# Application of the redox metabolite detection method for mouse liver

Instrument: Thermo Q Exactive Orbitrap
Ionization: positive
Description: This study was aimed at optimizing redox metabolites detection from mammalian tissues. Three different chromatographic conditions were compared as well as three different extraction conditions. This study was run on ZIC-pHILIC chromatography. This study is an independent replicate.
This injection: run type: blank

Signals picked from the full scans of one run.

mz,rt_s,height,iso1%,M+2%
198.185,275,1.8e4,-,-
738.659,277,2.5e4,-,-
892.829,277,2.2e4,-,-
686.200,277,2.2e4,-,-
157.122,277,2.0e4,-,-
355.224,277,2.0e4,-,-
212.149,277,2.0e4,-,-
88.022,278,2.3e4,-,-
708.512,278,2.3e4,-,-
357.147,278,2.1e4,-,-
377.326,280,2.5e4,-,-
195.138,280,2.2e4,-,-
235.154,280,2.2e4,-,-
293.174,280,1.9e4,-,-
178.131,282,2.4e4,-,-
220.199,283,2.4e4,-,-
369.351,285,2.4e4,-,-
540.447,285,2.2e4,-,-
183.138,286,2.6e4,-,-
376.305,286,1.9e4,-,-
212.164,288,2.6e4,-,-
490.400,291,2.4e4,-,-
686.200,292,2.5e4,-,-
792.705,292,2.2e4,-,-
464.143,292,1.9e4,-,-
780.705,292,1.9e4,-,-
251.070,294,2.4e4,-,-
372.135,294,2.3e4,-,-
839.785,294,2.1e4,-,-
262.143,294,2.0e4,-,-
400.887,295,2.1e4,-,-
156.102,295,1.7e4,-,-
343.188,297,2.1e4,-,-
300.201,300,2.6e4,-,-
658.509,300,2.5e4,-,-
143.082,300,2.3e4,-,-
616.478,300,2.2e4,-,-
74.060,300,2.2e4,-,-
126.091,300,2.0e4,-,-
158.190,301,2.6e4,-,-
352.305,301,2.6e4,-,-
223.063,301,2.2e4,-,-
177.112,301,2.1e4,-,-
292.284,301,2.0e4,-,-
230.175,301,2.0e4,-,-
382.877,301,2.0e4,-,-
193.122,301,2.0e4,-,-
111.055,301,1.9e4,-,-
366.321,301,1.7e4,-,-
305.171,303,2.5e4,-,-
169.086,303,2.5e4,-,-
329.159,303,2.4e4,-,-
180.044,303,2.3e4,-,-
478.389,303,2.0e4,-,-
257.222,303,1.9e4,-,-
319.078,303,1.8e4,-,-
293.174,304,1.9e4,-,-
710.627,306,2.5e4,-,-
91.054,306,2.5e4,-,-
782.720,306,2.5e4,-,-
179.997,307,2.6e4,-,-
181.122,307,2.4e4,-,-
477.397,307,2.4e4,-,-
426.209,307,2.2e4,-,-
155.047,307,2.2e4,-,-
212.149,307,2.1e4,-,-
251.089,307,1.8e4,-,-
377.326,309,2.5e4,-,-
527.435,309,2.3e4,-,-
638.570,309,2.2e4,-,-
149.014,309,1.9e4,-,-
200.201,310,2.3e4,-,-
185.154,312,2.5e4,-,-
322.258,312,2.4e4,-,-
284.294,312,2.3e4,-,-
189.149,312,1.9e4,-,-
411.179,313,2.6e4,-,-
235.154,313,2.2e4,-,-
294.263,313,2.2e4,-,-
127.075,313,2.1e4,-,-
395.356,313,1.6e4,-,-
75.093,315,1.7e4,-,-
425.287,315,1.7e4,-,-
417.376,316,2.5e4,-,-
187.097,316,1.4e4,-,-
135.044,318,2.0e4,-,-
193.134,318,1.8e4,-,-
760.218,319,2.6e4,-,-
262.143,319,2.3e4,-,-
404.309,319,1.8e4,-,-
138.055,321,2.2e4,-,-
153.127,321,2.0e4,-,-
352.305,322,2.5e4,-,-
121.101,322,1.9e4,-,-
186.944,322,1.8e4,-,-
299.053,324,2.3e4,-,-
540.447,324,2.3e4,-,-
156.102,324,2.1e4,-,-
180.087,325,2.1e4,-,-
626.534,325,2.1e4,-,-
426.209,325,1.7e4,-,-
340.267,327,2.6e4,-,-
496.420,327,2.6e4,-,-
377.326,327,2.5e4,-,-
157.122,327,2.5e4,-,-
766.689,327,2.3e4,-,-
164.107,327,2.1e4,-,-
185.154,327,2.1e4,-,-
305.171,327,2.1e4,-,-
795.724,327,2.0e4,-,-
194.154,327,2.0e4,-,-
222.112,327,2.0e4,-,-
125.036,327,1.8e4,-,-
304.205,328,2.5e4,-,-
239.128,328,2.3e4,-,-
165.091,328,2.2e4,-,-
378.357,328,1.9e4,-,-
193.122,328,1.7e4,-,-
270.279,330,1.8e4,-,-
143.082,330,1.8e4,-,-
445.119,333,2.7e4,-,-
88.022,333,2.1e4,-,-
258.242,333,2.0e4,-,-
273.253,334,2.7e4,-,-
200.201,334,2.1e4,-,-
169.086,334,2.0e4,-,-
293.174,334,1.9e4,-,-
212.212,334,1.8e4,-,-
235.154,334,1.8e4,-,-
316.188,339,2.2e4,-,-
174.112,339,2.2e4,-,-
907.770,339,1.9e4,-,-
249.206,340,2.5e4,-,-
186.160,340,2.5e4,-,-
477.397,340,2.3e4,-,-
103.956,340,2.0e4,-,-
395.355,340,2.0e4,-,-
901.802,340,1.8e4,-,-
170.118,342,2.4e4,-,-
616.477,342,2.3e4,-,-
710.627,342,2.3e4,-,-
228.207,342,2.1e4,-,-
126.128,342,1.9e4,-,-
366.321,342,1.8e4,-,-
351.329,342,1.7e4,-,-
251.070,343,2.2e4,-,-
810.750,343,1.9e4,-,-
663.452,345,2.4e4,-,-
411.179,345,2.1e4,-,-
79.021,346,2.4e4,-,-
444.404,346,2.2e4,-,-
169.086,348,2.3e4,-,-
292.284,348,2.2e4,-,-
212.149,348,2.0e4,-,-
600.467,349,2.5e4,-,-
444.308,349,2.4e4,-,-
131.086,349,2.3e4,-,-
272.258,349,2.0e4,-,-
224.185,349,2.0e4,-,-
464.143,349,2.0e4,-,-
808.736,351,2.6e4,-,-
125.107,351,1.7e4,-,-
159.065,352,1.8e4,-,-
179.997,352,1.8e4,-,-
227.175,352,1.7e4,-,-
191.179,352,1.4e4,-,-
352.305,354,2.0e4,-,-
638.570,354,1.6e4,-,-
182.009,355,2.4e4,-,-
82.014,355,1.7e4,-,-
759.220,357,2.5e4,-,-
157.086,357,2.1e4,-,-
477.397,357,1.9e4,-,-
127.112,358,2.3e4,-,-
270.279,358,1.9e4,-,-
174.131,358,1.4e4,-,-
180.102,360,2.7e4,-,-
189.149,360,2.6e4,-,-
422.869,360,2.4e4,-,-
223.063,360,1.8e4,-,-
96.957,360,1.8e4,-,-
203.143,360,1.7e4,-,-
580.322,361,2.3e4,-,-
118.065,361,2.2e4,-,-
550.217,361,1.9e4,-,-
220.199,363,2.1e4,-,-
378.357,363,1.8e4,-,-
165.091,363,1.8e4,-,-
838.782,363,1.4e4,-,-
115.075,364,2.6e4,-,-
74.060,364,2.6e4,-,-
140.107,364,2.5e4,-,-
760.218,364,2.4e4,-,-
195.088,364,2.4e4,-,-
155.047,364,2.2e4,-,-
834.753,364,2.1e4,-,-
363.310,364,1.7e4,-,-
200.201,366,2.2e4,-,-
224.185,366,1.7e4,-,-
116.071,367,2.3e4,-,-
527.434,367,2.3e4,-,-
181.122,367,2.1e4,-,-
156.102,367,2.0e4,-,-
130.050,367,2.0e4,-,-
372.319,369,2.6e4,-,-
239.128,369,2.4e4,-,-
180.087,369,2.2e4,-,-
191.111,369,2.0e4,-,-
121.101,369,2.0e4,-,-
273.253,369,1.9e4,-,-
293.195,369,1.8e4,-,-
131.118,369,1.5e4,-,-
445.119,371,2.4e4,-,-
259.190,371,2.2e4,-,-
377.326,371,2.0e4,-,-
79.021,371,2.0e4,-,-
820.737,372,2.1e4,-,-
686.199,372,2.1e4,-,-
159.138,372,2.0e4,-,-
187.133,372,1.5e4,-,-
322.258,374,2.1e4,-,-
416.214,374,1.9e4,-,-
832.239,374,1.8e4,-,-
252.188,374,1.6e4,-,-
388.342,375,2.5e4,-,-
159.065,375,2.0e4,-,-
223.064,375,2.0e4,-,-
682.596,375,1.7e4,-,-
221.074,375,1.4e4,-,-
242.284,377,2.7e4,-,-
122.060,377,2.7e4,-,-
300.201,377,2.3e4,-,-
657.585,377,2.1e4,-,-
509.323,377,2.0e4,-,-
444.404,377,1.9e4,-,-
304.205,377,1.6e4,-,-
251.070,378,2.2e4,-,-
329.159,378,2.2e4,-,-
275.164,378,2.0e4,-,-
177.112,378,1.9e4,-,-
445.335,378,1.8e4,-,-
179.997,378,1.7e4,-,-
169.086,380,2.4e4,-,-
580.322,380,1.9e4,-,-
411.179,380,1.8e4,-,-
189.123,380,1.5e4,-,-
278.203,380,1.5e4,-,-
131.086,381,2.5e4,-,-
341.093,381,1.7e4,-,-
150.091,383,2.4e4,-,-
494.352,383,2.4e4,-,-
796.736,383,1.7e4,-,-
223.169,383,1.7e4,-,-
589.450,383,1.6e4,-,-
157.122,384,2.4e4,-,-
100.039,384,1.9e4,-,-
138.055,384,1.9e4,-,-
145.986,384,1.9e4,-,-
164.136,386,2.4e4,-,-
126.091,386,2.3e4,-,-
157.086,386,2.2e4,-,-
131.118,387,2.4e4,-,-
251.070,387,2.2e4,-,-
223.096,387,2.2e4,-,-
343.187,387,2.1e4,-,-
195.138,387,2.1e4,-,-
91.054,387,2.1e4,-,-
284.294,387,2.0e4,-,-
155.047,387,1.7e4,-,-
425.363,389,2.4e4,-,-
539.163,389,2.1e4,-,-
279.180,389,2.0e4,-,-
218.936,390,1.7e4,-,-
366.874,392,2.6e4,-,-
191.111,392,2.3e4,-,-
540.446,392,2.2e4,-,-
215.164,392,2.0e4,-,-
436.303,392,1.8e4,-,-
116.016,393,1.9e4,-,-
201.160,393,1.6e4,-,-
663.453,393,1.6e4,-,-
214.191,395,2.5e4,-,-
293.174,395,2.2e4,-,-
425.287,395,2.1e4,-,-
121.101,395,2.1e4,-,-
185.165,395,1.9e4,-,-
270.279,395,1.8e4,-,-
160.181,395,1.8e4,-,-
319.284,396,2.6e4,-,-
135.044,396,2.2e4,-,-
156.991,396,1.6e4,-,-
439.382,398,1.9e4,-,-
352.305,398,1.8e4,-,-
293.196,399,2.1e4,-,-
193.134,399,1.9e4,-,-
760.218,399,1.8e4,-,-
294.263,401,2.2e4,-,-
144.102,401,2.1e4,-,-
370.431,401,2.0e4,-,-
159.138,401,1.6e4,-,-
848.767,402,2.6e4,-,-
449.293,402,2.4e4,-,-
222.112,402,2.4e4,-,-
464.144,402,2.2e4,-,-
357.146,402,2.0e4,-,-
292.284,402,1.8e4,-,-
537.355,404,2.5e4,-,-
473.320,404,2.0e4,-,-
319.078,404,1.9e4,-,-
163.112,404,1.8e4,-,-
125.036,404,1.8e4,-,-
165.113,404,1.4e4,-,-
118.065,405,2.6e4,-,-
185.154,405,2.4e4,-,-
180.102,405,2.3e4,-,-
128.143,405,1.9e4,-,-
112.076,405,1.6e4,-,-
234.134,405,1.6e4,-,-
416.215,407,2.5e4,-,-
251.070,407,2.4e4,-,-
227.200,407,2.3e4,-,-
377.326,407,2.2e4,-,-
654.565,407,2.2e4,-,-
288.253,407,2.2e4,-,-
388.342,407,2.2e4,-,-
712.643,407,2.1e4,-,-
187.133,407,2.1e4,-,-
156.102,407,1.6e4,-,-
164.107,407,1.4e4,-,-
490.401,408,2.3e4,-,-
270.315,408,2.1e4,-,-
259.190,408,2.1e4,-,-
262.143,408,2.0e4,-,-
116.071,408,1.7e4,-,-
326.146,408,1.7e4,-,-
262.165,408,1.6e4,-,-
124.041,410,2.0e4,-,-
175.131,410,1.9e4,-,-
153.127,411,2.6e4,-,-
304.205,411,1.8e4,-,-
425.214,413,2.4e4,-,-
404.308,413,1.8e4,-,-
221.138,414,2.0e4,-,-
111.092,414,2.0e4,-,-
209.165,414,1.8e4,-,-
496.420,416,2.1e4,-,-
294.206,416,2.1e4,-,-
150.091,416,2.0e4,-,-
374.903,416,1.5e4,-,-
305.171,417,2.3e4,-,-
457.158,417,1.9e4,-,-
275.164,417,1.8e4,-,-
252.188,417,1.6e4,-,-
404.858,419,2.3e4,-,-
477.397,419,2.1e4,-,-
88.022,419,1.7e4,-,-
329.159,419,1.7e4,-,-
195.088,420,2.5e4,-,-
337.143,420,2.4e4,-,-
284.294,420,2.0e4,-,-
125.107,420,1.8e4,-,-
193.122,420,1.7e4,-,-
137.096,420,1.5e4,-,-
230.175,422,2.4e4,-,-
277.237,422,2.1e4,-,-
215.164,422,1.8e4,-,-
254.175,422,1.5e4,-,-
393.290,422,1.5e4,-,-
340.267,423,2.7e4,-,-
371.162,423,2.5e4,-,-
494.352,423,2.4e4,-,-
333.146,423,2.3e4,-,-
292.284,423,2.1e4,-,-
138.055,425,2.1e4,-,-
709.490,425,2.0e4,-,-
213.185,425,1.8e4,-,-
273.253,425,1.4e4,-,-
600.468,426,2.1e4,-,-
155.047,426,2.0e4,-,-
212.033,426,1.9e4,-,-
180.102,426,1.8e4,-,-
509.324,428,1.8e4,-,-
112.076,428,1.6e4,-,-
154.134,429,2.2e4,-,-
180.087,429,2.2e4,-,-
229.086,429,1.7e4,-,-
116.071,431,2.3e4,-,-
314.147,431,1.4e4,-,-
103.956,432,2.3e4,-,-
101.107,432,2.1e4,-,-
284.331,432,2.0e4,-,-
120.044,432,1.6e4,-,-
144.102,434,1.9e4,-,-
234.134,435,1.8e4,-,-
121.101,437,2.2e4,-,-
150.091,437,1.8e4,-,-
410.186,437,1.8e4,-,-
229.199,437,1.7e4,-,-
183.138,438,2.1e4,-,-
376.305,438,2.1e4,-,-
